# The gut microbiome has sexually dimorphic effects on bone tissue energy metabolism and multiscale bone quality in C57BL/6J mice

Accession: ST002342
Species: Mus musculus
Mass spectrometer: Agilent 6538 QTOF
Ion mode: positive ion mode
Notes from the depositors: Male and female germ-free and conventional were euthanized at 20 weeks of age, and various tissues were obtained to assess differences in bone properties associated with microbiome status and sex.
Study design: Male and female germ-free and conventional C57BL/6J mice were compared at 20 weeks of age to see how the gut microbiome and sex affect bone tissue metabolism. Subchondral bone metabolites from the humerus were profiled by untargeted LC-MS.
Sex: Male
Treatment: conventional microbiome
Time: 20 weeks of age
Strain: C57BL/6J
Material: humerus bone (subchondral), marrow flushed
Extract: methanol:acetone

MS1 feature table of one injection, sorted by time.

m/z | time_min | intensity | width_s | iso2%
217.103 | 17.10 | 3.3e3 | 23 | -
138.961 | 17.10 | 1.6e3 | 5 | -
425.210 | 17.10 | 1.5e3 | 20 | -
152.115 | 17.10 | 9.4e2 | 10 | -
126.961 | 17.12 | 1.7e3 | 26 | -
231.249 | 17.12 | 1.4e3 | 10 | -
115.975 | 17.17 | 2.5e3 | 61 | -
102.951 | 17.17 | 1.4e3 | 31 | -
295.188 | 17.17 | 1.1e3 | 30 | -
100.074 | 17.19 | 1.1e3 | 15 | -
305.166 | 17.19 | 9.0e2 | 11 | -
130.982 | 17.21 | 1.5e3 | 8 | -
133.004 | 17.21 | 1.2e3 | 19 | -
112.046 | 17.21 | 7.5e2 | 12 | -
106.047 | 17.23 | 1.8e3 | 444 | -
205.905 | 17.23 | 1.8e3 | 49 | -
148.991 | 17.23 | 9.5e2 | 10 | -
114.955 | 17.26 | 2.8e3 | 16 | -
149.042 | 17.26 | 1.2e3 | 8 | -
320.893 | 17.26 | 1.1e3 | 8 | -
289.119 | 17.28 | 8.7e2 | 18 | -
137.106 | 17.30 | 1.8e3 | 22 | -
158.972 | 17.30 | 1.8e3 | 10 | -
111.943 | 17.30 | 1.7e3 | 14 | -
120.949 | 17.33 | 1.5e3 | 16 | -
160.176 | 17.33 | 1.0e3 | 7 | -
99.998 | 17.35 | 2.1e3 | 292 | -
243.936 | 17.35 | 1.7e3 | 90 | -
204.884 | 17.35 | 1.3e3 | 23 | -
297.164 | 17.35 | 1.3e3 | 8 | -
218.915 | 17.35 | 1.1e3 | 27 | -
285.276 | 17.37 | 1.8e3 | 20 | -
245.095 | 17.37 | 1.3e3 | 29 | -
294.896 | 17.39 | 2.3e3 | 161 | -
285.271 | 17.39 | 2.2e3 | 33 | -
126.997 | 17.42 | 2.0e3 | 69 | -
220.927 | 17.42 | 1.6e3 | 12 | -
276.886 | 17.42 | 1.0e3 | 18 | -
215.083 | 17.44 | 1.4e3 | 16 | -
168.933 | 17.46 | 3.2e3 | 105 | -
